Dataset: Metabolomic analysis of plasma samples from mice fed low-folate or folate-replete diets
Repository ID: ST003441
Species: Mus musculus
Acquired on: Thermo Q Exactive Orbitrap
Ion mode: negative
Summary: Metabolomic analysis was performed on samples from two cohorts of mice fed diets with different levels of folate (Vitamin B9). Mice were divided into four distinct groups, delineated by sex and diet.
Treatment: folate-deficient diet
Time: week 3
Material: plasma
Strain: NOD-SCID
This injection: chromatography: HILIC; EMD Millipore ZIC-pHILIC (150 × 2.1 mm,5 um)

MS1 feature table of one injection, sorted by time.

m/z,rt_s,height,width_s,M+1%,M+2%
430.127,212,1.0e5,12,-,-
183.067,214,3.2e5,13,9,-
261.088,214,1.1e5,28,-,-
102.056,214,4.2e4,98,-,-
284.089,215,1.5e5,19,-,-
237.092,215,7.9e4,38,-,-
139.077,215,5.9e4,17,-,-
282.984,215,4.3e4,14,-,-
188.940,215,3.9e4,72,-,-
139.007,216,3.8e5,86,-,-
227.068,216,8.4e4,14,-,-
152.047,216,7.6e4,17,-,-
190.051,216,4.0e4,10,-,-
193.062,217,6.7e4,18,-,-
319.132,217,6.6e4,48,-,-
180.034,218,2.7e5,18,-,-
202.109,220,2.4e5,29,12,-
137.036,221,1.4e5,18,-,-
264.001,221,1.2e5,13,-,-
238.076,221,5.3e4,23,-,-
243.135,221,4.6e4,42,-,-
147.067,222,1.5e5,29,-,-
255.089,222,6.7e4,28,-,-
151.007,222,5.8e4,14,-,-
227.024,222,3.9e4,25,-,-
85.030,224,2.0e5,26,-,-
203.998,224,1.8e5,13,-,-
283.083,224,1.1e5,22,-,-
229.120,224,9.5e4,30,-,-
233.013,224,3.9e4,16,-,-
203.002,226,1.7e5,12,-,-
191.083,226,1.5e5,19,13,-
159.067,226,4.6e4,23,-,-
411.091,226,4.2e4,68,-,-
177.023,227,1.2e5,17,-,-
145.051,227,7.1e4,40,-,-
396.866,228,6.3e4,44,36,-
429.081,228,4.5e4,30,-,-
89.025,229,4.2e5,10,-,-
138.056,229,7.1e4,32,-,-
241.977,231,5.2e4,14,-,-
174.955,231,5.0e4,61,-,-
154.948,232,3.3e5,68,-,-
132.057,233,6.6e4,10,-,-
210.045,233,4.2e4,16,-,-
197.013,233,3.9e4,12,-,-
202.019,234,1.8e5,11,-,-
378.033,234,4.6e4,8,-,-
207.088,234,4.1e4,52,-,-
107.050,236,7.0e4,7,-,-
226.049,236,6.4e4,15,-,-
96.985,238,4.7e4,155,-,-
251.079,239,1.5e5,17,-,-
125.900,239,1.1e5,23,-,-
158.061,239,7.6e4,17,-,-
263.040,239,5.6e4,17,-,-
423.091,240,2.7e5,16,-,-
273.977,240,9.0e4,19,-,-
440.873,240,5.1e4,135,-,-
212.025,241,7.5e4,7,-,-
211.968,241,6.3e4,12,-,-
77.039,241,5.1e4,8,-,-
211.976,241,4.9e4,5,-,-
225.008,241,4.6e4,20,-,-
173.082,241,3.9e4,25,-,-
463.946,242,2.8e5,18,-,-
401.047,242,6.2e4,15,-,-
468.976,242,5.0e4,11,-,-
188.036,242,4.8e4,11,-,-
339.949,242,4.7e4,12,-,-
118.041,242,4.4e4,66,-,-
210.995,242,4.3e4,12,-,-
465.943,242,4.1e4,19,-,-
136.041,242,3.9e4,27,-,-
233.985,244,4.4e5,16,10,7
507.952,244,1.9e5,12,24,21
425.013,244,1.7e5,8,20,-
123.057,244,1.3e5,227,-,-
486.935,244,1.3e5,8,-,-
291.960,244,1.2e5,8,-,-
489.942,244,1.1e5,14,-,-
488.932,244,6.3e4,7,-,-
681.990,244,5.5e4,8,-,-
485.926,244,4.3e4,6,-,-
442.130,244,4.2e4,11,-,-
472.141,244,3.9e4,16,-,-
470.071,245,9.5e4,9,-,-
116.051,245,8.2e4,13,-,-
249.959,245,7.3e4,13,-,-
567.920,245,6.4e4,11,-,-
658.085,245,5.9e4,11,-,-
309.901,245,5.9e4,13,-,-
636.103,245,5.2e4,8,-,-
424.094,245,5.0e4,16,-,-
506.956,245,4.6e4,11,-,-
671.174,245,4.3e4,9,-,-
132.045,246,2.6e5,15,10,-
211.989,246,2.3e5,15,-,-
462.969,246,2.0e5,13,19,13
211.920,246,1.8e5,12,-,-
483.066,246,1.1e5,11,-,-
212.087,246,8.6e4,24,-,-
131.038,246,6.1e4,16,-,-
182.965,246,4.7e4,201,-,-
493.914,246,4.2e4,15,-,-
414.027,247,1.1e5,14,-,-
252.088,247,1.0e5,28,-,-
106.043,247,9.0e4,9,-,-
108.022,247,5.2e4,18,-,-
107.050,248,4.9e5,15,9,-
385.968,248,1.4e5,19,-,-
125.900,248,1.2e5,17,-,-
464.947,248,6.8e4,13,-,-
613.222,248,5.6e4,14,-,-
172.098,248,4.4e4,32,-,-
165.056,249,2.1e5,18,-,-
559.119,249,5.0e4,15,-,-
241.010,249,4.3e4,15,-,-
109.030,249,3.9e4,24,-,-
201.018,251,9.8e4,15,-,-
180.067,251,4.1e4,25,-,-
211.923,252,6.4e4,8,-,-
227.129,253,4.1e4,56,-,-
148.907,254,2.7e5,5,-,-
188.093,254,1.2e5,25,-,-
195.114,254,9.5e4,24,-,-
259.130,254,4.3e4,20,-,-
223.081,255,1.0e5,24,-,-
259.921,255,6.4e4,176,-,-
164.987,255,5.7e4,12,-,-
353.001,257,2.4e5,13,14,-
390.124,257,8.5e4,15,-,-
430.979,257,5.2e4,14,-,-
211.025,257,5.0e4,18,-,-
220.977,257,4.0e4,11,-,-
178.881,258,8.3e4,10,-,-
111.009,258,4.3e4,17,-,-
225.089,258,4.0e4,15,-,-
187.062,259,6.6e4,30,-,-
396.044,260,5.4e4,12,-,-
75.009,261,6.5e4,34,-,-
112.041,263,3.8e5,21,7,-
137.036,263,7.2e4,29,-,-
200.003,264,1.1e5,13,-,-
358.881,264,7.0e4,45,-,-
320.896,264,6.9e4,52,-,-
76.970,265,4.6e5,101,-,-
198.955,265,2.1e5,203,-,-
131.072,265,1.0e5,31,-,-
158.083,265,7.8e4,25,-,-
134.047,265,4.9e4,46,-,-
220.937,266,8.7e4,57,-,-
298.914,267,1.3e5,116,-,-
387.142,268,1.1e5,24,-,-
125.900,268,1.0e5,13,-,-
380.906,268,5.4e4,44,-,-
86.025,268,4.4e4,38,-,-
215.104,270,1.8e5,30,-,-
223.076,271,8.6e4,46,-,-
257.078,271,4.4e4,31,-,-
167.047,271,4.1e4,26,-,-
172.041,272,8.1e4,21,-,-
338.137,273,4.7e4,43,-,-
185.013,274,6.8e4,16,-,-
276.932,276,1.3e5,107,-,-
195.034,276,7.8e4,21,-,-
293.117,277,9.3e4,37,-,-
322.078,278,1.0e5,30,-,-
385.166,278,6.8e4,21,-,-
168.028,278,4.5e4,20,-,-
371.145,279,1.5e5,18,21,-
256.156,279,1.1e5,13,-,-
202.073,279,9.7e4,19,-,-
146.083,279,4.8e4,25,-,-
348.043,280,4.7e5,27,13,7
73.030,280,1.6e5,31,-,-
399.059,280,6.5e4,26,-,-
144.031,280,4.0e4,25,-,-
155.002,282,3.0e5,16,-,-
115.071,283,4.3e5,14,-,-
150.018,283,6.0e4,25,-,-
240.086,283,5.9e4,29,-,-
99.009,284,5.7e4,23,-,-
275.936,284,3.9e4,160,-,-
400.055,285,2.1e5,29,-,-
117.020,285,1.5e5,27,-,-
221.031,285,9.5e4,23,-,-
122.025,285,4.0e4,48,-,-
392.070,286,1.3e5,27,-,-
129.020,286,1.0e5,25,-,-
117.056,288,8.4e4,44,-,-
361.139,288,5.4e4,14,-,-
334.028,289,6.6e4,13,-,-
110.036,289,6.1e4,19,-,-
88.041,289,5.6e4,53,-,-
160.062,291,1.7e5,19,-,-
143.035,291,1.5e5,26,-,-
174.056,291,1.4e5,19,-,-
114.020,291,1.2e5,21,-,-
336.131,292,1.2e5,36,-,-
164.003,292,4.4e4,19,-,-
221.007,292,4.1e4,49,-,-
235.073,294,9.8e4,19,-,-
103.999,294,6.7e4,94,-,-
147.067,295,1.6e5,27,-,-
190.051,295,4.8e4,33,-,-
423.105,295,3.9e4,20,-,-
166.013,296,5.8e4,22,-,-
219.172,297,4.1e4,48,-,-
125.900,298,1.4e5,31,-,-
84.951,299,1.5e5,9,-,-
164.066,299,1.2e5,21,-,-
329.021,299,7.0e4,11,-,-
166.011,299,4.4e4,12,-,-
82.954,301,4.3e5,11,-,-
418.169,301,2.5e5,17,13,-
327.025,301,2.1e5,9,-,-
425.014,301,1.6e5,19,15,-
375.161,301,9.4e4,28,-,-
265.045,301,8.3e4,20,-,-
279.040,301,7.6e4,19,-,-
214.092,301,6.7e4,21,-,-
135.945,301,4.9e4,192,-,-
269.104,301,4.9e4,65,-,-
210.992,301,4.5e4,13,-,-
296.101,301,4.3e4,24,-,-
353.116,301,4.0e4,22,-,-
351.134,302,2.8e5,21,-,-
156.076,302,2.7e5,19,-,-
410.088,302,1.4e5,14,-,-
204.065,302,1.1e5,26,-,-
165.069,302,6.4e4,18,-,-
130.051,303,2.0e5,36,-,-
161.046,303,8.0e4,207,-,-
306.059,303,6.8e4,17,-,-
307.025,303,4.7e4,21,-,-
135.971,303,4.2e4,141,-,-
454.151,303,4.0e4,20,-,-
361.161,304,2.2e5,21,-,-
425.121,304,1.7e5,14,26,-
174.093,304,5.5e4,14,-,-
445.983,304,5.1e4,18,-,-
371.188,304,4.9e4,21,-,-
167.018,304,4.6e4,21,-,-
340.034,304,4.5e4,31,-,-
169.062,304,3.9e4,33,-,-
163.041,305,1.7e5,18,-,-
125.900,305,1.1e5,6,-,-
352.137,305,6.0e4,21,-,-
210.045,305,4.1e4,21,-,-
410.158,307,3.1e5,14,22,-
348.065,307,3.1e5,33,13,8
174.041,307,1.0e5,17,-,-
84.009,307,8.2e4,20,-,-
174.107,307,4.7e4,17,-,-
203.033,307,4.4e4,17,-,-
416.015,307,4.0e4,40,-,-
135.045,308,2.1e5,20,-,-
264.001,308,1.6e5,15,-,-
420.185,308,1.3e5,14,-,-
427.030,308,7.9e4,15,-,-
427.137,308,7.3e4,14,-,-
190.073,308,5.3e4,28,-,-
417.962,308,5.2e4,22,-,-
198.866,308,4.5e4,57,-,-
385.188,308,4.3e4,26,-,-
267.060,309,1.3e5,15,-,-
175.025,309,5.6e4,23,-,-
119.050,309,4.5e4,20,-,-
336.153,310,8.9e4,26,-,-
363.003,311,7.9e4,19,-,-
113.036,311,4.7e4,46,-,-
355.017,315,1.9e5,20,-,-
284.126,315,5.0e4,44,-,-
206.083,315,4.0e4,29,-,-
282.135,315,4.0e4,33,-,-
326.125,316,2.4e5,31,21,-
167.035,316,4.8e4,18,-,-
144.067,316,4.8e4,31,-,-
135.067,317,4.6e4,17,-,-
117.037,318,1.6e5,18,-,-
132.997,318,5.3e4,16,-,-
162.961,320,5.4e4,32,-,-
195.014,320,4.6e4,14,-,-
312.012,320,4.0e4,23,-,-
232.925,321,3.2e5,43,-,-
269.067,321,2.5e5,20,14,-
142.051,321,1.8e5,23,-,-
237.025,321,4.0e4,18,-,-
411.091,322,8.2e4,27,-,-
292.892,322,6.8e4,26,-,-
467.142,322,5.1e4,25,-,-
172.062,322,3.9e4,38,-,-
226.084,323,1.7e5,18,12,-
157.014,323,1.3e5,18,-,-
220.977,323,9.7e4,14,-,-
332.992,323,4.5e4,17,-,-
133.051,324,1.7e5,31,-,-
173.958,326,1.3e5,42,-,-
253.120,326,1.1e5,21,-,-
188.940,326,5.4e4,31,-,-
310.903,326,3.9e4,31,-,-
104.044,327,9.2e4,21,-,-
204.914,327,4.1e4,30,-,-
263.024,328,2.4e5,18,9,-
125.900,328,1.3e5,24,-,-
228.932,328,4.0e4,25,-,-
110.025,329,7.0e4,39,-,-
466.106,329,5.9e4,21,-,-
317.149,330,4.3e4,11,-,-
358.881,332,7.7e4,51,-,-
325.185,332,5.7e4,40,-,-
160.062,333,4.8e5,20,-,-
140.072,333,6.8e4,58,-,-
297.918,333,4.5e4,34,-,-
213.077,333,4.2e4,87,-,-
260.918,333,4.1e4,24,-,-
258.921,334,3.9e5,235,-,-
125.900,334,1.8e5,11,-,-
136.863,334,1.2e5,54,-,-
200.062,334,1.1e5,8,-,-
887.566,334,9.2e4,91,-,-
194.940,334,6.5e4,34,-,-
470.010,334,5.4e4,17,-,-
386.183,334,4.8e4,11,-,-
186.115,334,4.5e4,6,-,-
167.054,334,4.0e4,13,-,-
180.034,335,1.3e5,53,-,-
265.148,335,1.1e5,94,-,-
136.992,335,7.1e4,63,-,-
244.119,335,6.0e4,45,-,-
205.072,335,5.0e4,24,-,-
95.025,335,5.0e4,9,-,-
317.052,336,1.6e5,20,-,-
381.044,336,1.1e5,13,-,-
146.061,336,1.0e5,14,-,-
173.046,336,7.2e4,87,-,-
311.169,336,6.3e4,12,-,-
360.124,336,5.5e4,17,-,-
156.945,336,4.3e4,26,-,-
74.025,336,4.1e4,12,-,-
132.868,337,3.6e5,60,-,-
189.058,337,3.0e5,15,-,-
190.051,337,1.9e5,20,-,-
125.900,337,1.9e5,20,-,-
207.078,337,1.4e5,16,-,-
157.051,337,1.2e5,95,-,-
248.151,337,9.7e4,18,-,-
341.176,337,8.0e4,8,-,-
174.041,337,5.6e4,8,-,-
328.156,337,4.3e4,11,-,-
336.899,339,3.5e5,26,27,-
283.164,339,3.2e5,15,-,-
223.799,339,2.9e5,29,-,-
212.835,339,2.4e5,83,-,-
103.015,339,2.1e5,14,-,-
134.865,339,2.1e5,51,-,-
172.098,339,1.9e5,24,-,-
390.159,339,1.3e5,13,-,-
127.898,339,9.6e4,22,-,-
116.035,339,8.3e4,25,-,-
414.877,339,7.5e4,8,-,-
227.024,339,6.4e4,8,-,-
304.053,340,4.9e5,20,-,-
261.079,340,2.5e5,21,-,-
214.833,340,2.2e5,78,-,-
96.978,340,1.8e5,395,-,-
225.796,340,1.8e5,38,-,-
144.046,340,1.5e5,15,-,-
299.158,340,1.3e5,21,-,-
193.072,340,1.1e5,16,-,-
216.831,340,1.0e5,20,-,-
130.048,340,9.3e4,6,-,-
359.125,340,7.3e4,14,-,-
465.305,340,7.3e4,40,-,-
426.931,341,1.8e5,7,-,-
131.085,341,1.6e5,16,-,-
330.943,341,1.6e5,8,-,-
280.903,341,1.4e5,5,-,-
290.182,341,1.1e5,20,-,-
79.957,341,9.8e4,7,-,-
133.087,341,6.3e4,7,-,-
194.906,342,1.8e5,105,-,-
170.080,342,1.4e5,17,-,-
211.009,342,1.4e5,20,-,-
444.941,342,1.3e5,13,-,-
100.986,342,7.6e4,210,-,-
136.101,343,2.4e5,16,-,-
221.801,343,2.3e5,19,-,-
89.018,343,2.3e5,21,-,-
298.990,343,2.1e5,9,-,-
290.983,343,1.9e5,16,-,-
347.957,343,1.8e5,17,-,-
231.069,343,1.6e5,10,-,-
335.903,343,1.1e5,21,-,-
148.991,343,9.3e4,10,-,-
258.079,343,9.1e4,10,-,-
207.831,343,8.5e4,100,-,-
187.012,343,8.3e4,8,-,-
272.973,344,4.1e5,17,-,-
